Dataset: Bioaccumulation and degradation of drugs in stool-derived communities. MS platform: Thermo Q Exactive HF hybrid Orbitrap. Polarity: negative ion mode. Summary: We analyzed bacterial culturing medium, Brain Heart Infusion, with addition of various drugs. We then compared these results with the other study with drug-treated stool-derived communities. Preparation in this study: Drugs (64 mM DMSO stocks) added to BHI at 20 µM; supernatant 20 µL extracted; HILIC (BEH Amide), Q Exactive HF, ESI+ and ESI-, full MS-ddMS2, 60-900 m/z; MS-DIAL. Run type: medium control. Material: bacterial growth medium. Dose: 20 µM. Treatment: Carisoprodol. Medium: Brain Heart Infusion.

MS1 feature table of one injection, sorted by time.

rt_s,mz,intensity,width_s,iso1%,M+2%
155,284.162,1.3e6,2,-,-
155,77.026,1.2e6,1,-,-
155,77.024,1.1e6,2,-,-
155,338.110,1.1e6,1,-,-
155,129.032,1.1e6,2,-,-
155,602.284,9.6e5,2,31,-
155,356.146,9.2e5,3,16,-
155,132.029,8.0e5,2,-,-
155,332.183,7.6e5,3,-,-
155,185.056,7.5e5,2,-,-
155,302.172,7.5e5,2,-,-
155,347.047,7.4e5,2,-,-
155,170.045,7.2e5,2,-,-
155,68.995,7.1e5,11,-,-
155,173.056,6.2e5,2,-,-
155,128.442,5.3e5,1,-,-
155,114.055,5.3e5,3,-,-
155,202.108,5.1e5,3,-,-
155,201.051,4.9e5,2,-,-
155,358.199,4.8e5,3,-,-
155,127.629,4.8e5,1,-,-
155,262.093,4.7e5,2,-,-
155,416.131,4.5e5,2,-,-
155,305.018,4.1e5,2,-,-
155,379.173,3.9e5,2,-,-
155,369.214,3.7e5,3,-,-
155,327.131,3.4e5,2,-,-
155,430.084,3.1e5,2,-,-
155,326.109,2.9e5,2,-,-
155,341.183,2.7e5,4,-,-
155,167.020,2.7e5,2,-,-
155,352.126,2.7e5,2,-,-
155,278.981,1.4e6,1,-,-
155,115.003,1.3e6,2,-,-
155,249.091,1.2e6,3,-,-
155,293.115,1.2e6,2,-,-
155,346.162,1.1e6,1,-,-
155,216.051,9.8e5,2,-,-
155,279.099,9.5e5,2,-,-
155,131.034,9.1e5,4,-,-
155,193.071,8.3e5,2,-,-
155,144.029,7.7e5,2,-,-
155,217.030,7.3e5,2,-,-
155,371.266,5.7e5,2,-,-
155,218.067,4.8e5,2,-,-
155,204.051,4.6e5,7,-,-
155,222.077,4.3e5,2,-,-
155,117.928,4.3e5,3,-,-
155,242.078,4.1e5,4,-,-
155,250.094,3.8e5,5,-,-
155,393.188,3.4e5,4,-,-
155,445.231,2.8e5,3,-,-
155,125.024,2.2e5,3,-,-
155,99.008,2.1e5,4,-,-
155,175.024,1.3e6,2,-,-
155,85.028,1.3e6,2,-,-
155,177.040,1.2e6,6,-,-
155,328.115,1.1e6,2,-,-
155,354.131,9.6e5,2,-,-
155,583.310,7.0e5,3,-,-
155,259.007,3.7e5,2,-,-
155,264.110,3.0e5,4,-,-
155,72.992,2.4e5,3,-,-
155,523.215,1.7e5,3,-,-
155,64.269,1.5e5,2,-,-
156,682.379,1.5e6,2,30,-
156,440.252,1.3e6,2,-,-
156,129.018,1.2e6,3,-,-
156,344.183,1.1e6,3,-,-
156,301.152,9.2e5,3,-,-
156,186.040,8.5e5,2,-,-
156,191.763,7.2e5,3,-,-
156,190.280,6.8e5,3,-,-
156,280.989,5.1e5,2,-,-
156,470.190,4.5e5,3,-,-
156,325.065,3.9e5,2,-,-
156,343.199,3.3e5,3,-,-
156,213.002,3.0e5,2,-,-
156,217.113,2.5e5,3,-,-
156,154.998,2.5e5,2,-,-
156,207.051,2.1e5,10,-,-
156,92.006,1.5e5,3,-,-
156,102.027,1.3e5,2,-,-
156,666.348,1.4e6,2,34,-
156,205.065,9.2e5,2,-,-
156,275.089,4.9e5,2,-,-
156,192.072,4.4e5,2,-,-
156,132.066,3.6e5,2,-,-
156,439.220,3.2e5,2,-,-
156,218.012,2.9e5,2,-,-
157,188.092,1.4e6,3,-,-
157,640.332,1.2e6,2,27,-
157,228.062,7.4e5,2,-,-
157,353.157,6.1e5,2,-,-
157,774.332,4.9e5,2,42,-
157,704.310,4.8e5,3,49,-
157,292.131,4.5e5,2,-,-
157,104.034,4.5e5,3,-,-
157,241.081,3.2e5,2,-,-
157,452.252,1.3e5,2,-,-
157,447.192,1.1e6,2,-,-
157,576.235,7.7e5,2,40,-
157,159.040,3.8e5,2,-,-
157,129.103,3.1e5,3,-,-
157,286.105,2.9e5,3,-,-
157,327.118,2.5e5,2,-,-
157,333.973,2.0e5,2,-,-
157,431.142,9.4e5,2,-,-
157,475.205,6.4e5,2,-,-
157,351.105,5.5e5,2,-,-
157,329.060,4.6e5,2,-,-
157,261.073,4.4e5,2,-,-
157,274.130,2.1e5,3,-,-
157,60.766,1.8e5,2,-,-
157,359.055,1.8e5,3,-,-
157,141.066,1.7e5,2,-,-
157,473.154,1.7e5,2,-,-
157,60.765,1.6e5,2,-,-
157,385.257,1.3e5,2,-,-
158,185.056,6.8e5,2,-,-
158,433.194,3.8e5,2,-,-
158,153.066,2.9e5,3,-,-
158,407.167,2.7e5,2,-,-
158,406.183,2.6e5,3,-,-
158,64.783,2.5e5,3,-,-
158,64.782,2.5e5,3,-,-
158,301.131,1.9e5,2,-,-
158,129.936,1.6e5,2,-,-
158,275.071,7.1e5,2,30,-
158,854.427,5.2e5,3,-,-
158,576.272,2.8e5,2,-,-
158,277.123,2.8e5,3,-,-
158,463.186,1.6e5,2,-,-
159,395.131,7.7e5,3,-,-
159,331.113,5.3e5,3,-,-
159,242.126,4.7e5,2,-,-
159,435.246,3.9e5,2,-,-
159,439.193,2.9e5,2,-,-
159,355.199,7.9e5,2,-,-
159,187.072,2.8e5,2,-,-
159,365.157,2.1e5,2,-,-
159,315.093,1.0e6,2,-,-
159,436.157,1.0e6,2,-,-
159,354.141,8.9e5,2,-,-
159,209.066,8.8e5,5,-,-
159,130.061,8.1e5,2,-,-
159,148.043,6.1e5,10,-,-
159,191.763,5.2e5,4,-,-
159,202.072,4.0e5,2,-,-
159,353.049,3.7e5,2,-,-
159,215.114,3.7e5,2,-,-
159,275.089,3.6e5,3,-,-
159,310.097,3.2e5,4,-,-
159,357.104,3.1e5,2,-,-
159,223.028,3.1e5,2,-,-
159,219.051,2.8e5,2,-,-
159,202.035,2.6e5,3,-,-
159,372.139,2.6e5,3,-,-
159,243.018,2.3e5,6,-,-
159,321.076,1.6e5,4,-,-
160,278.981,1.5e6,2,-,-
160,438.209,1.4e6,2,-,-
160,156.066,1.4e6,2,-,-
160,229.047,1.3e6,2,-,-
160,227.104,1.3e6,3,-,-
160,348.124,1.2e6,2,24,-
160,387.060,1.1e6,2,-,-
160,281.114,1.0e6,2,-,-
160,131.034,7.4e5,2,-,-
160,265.094,6.7e5,2,-,-
160,332.183,6.6e5,2,-,-
160,383.168,6.4e5,2,-,-
160,358.125,5.7e5,5,-,-
160,179.731,5.3e5,2,-,-
160,178.384,5.1e5,2,-,-
160,424.032,5.0e5,2,-,-
160,454.205,4.8e5,2,-,-
160,338.136,4.3e5,2,-,-
160,440.081,4.2e5,2,-,-
160,417.199,4.0e5,10,-,-
160,314.100,3.9e5,2,-,-
160,443.215,3.8e5,3,-,-
160,218.103,3.6e5,3,-,-
160,232.932,3.5e5,7,-,-
160,96.969,3.4e5,2,-,-
160,472.242,3.3e5,2,-,-
160,401.204,3.2e5,3,-,-
160,89.780,3.1e5,2,-,-
160,393.152,2.8e5,2,-,-
160,245.078,2.6e5,8,-,-
160,261.979,1.6e5,2,-,-
160,626.299,1.5e6,2,27,-
160,424.194,1.3e6,3,25,-
160,278.125,1.2e6,3,25,-
160,525.232,1.2e6,2,-,-
160,279.099,1.2e6,2,-,-
160,196.072,9.7e5,2,-,-
160,410.131,9.7e5,2,-,-
160,330.077,9.7e5,2,-,-
160,329.183,9.4e5,2,-,-
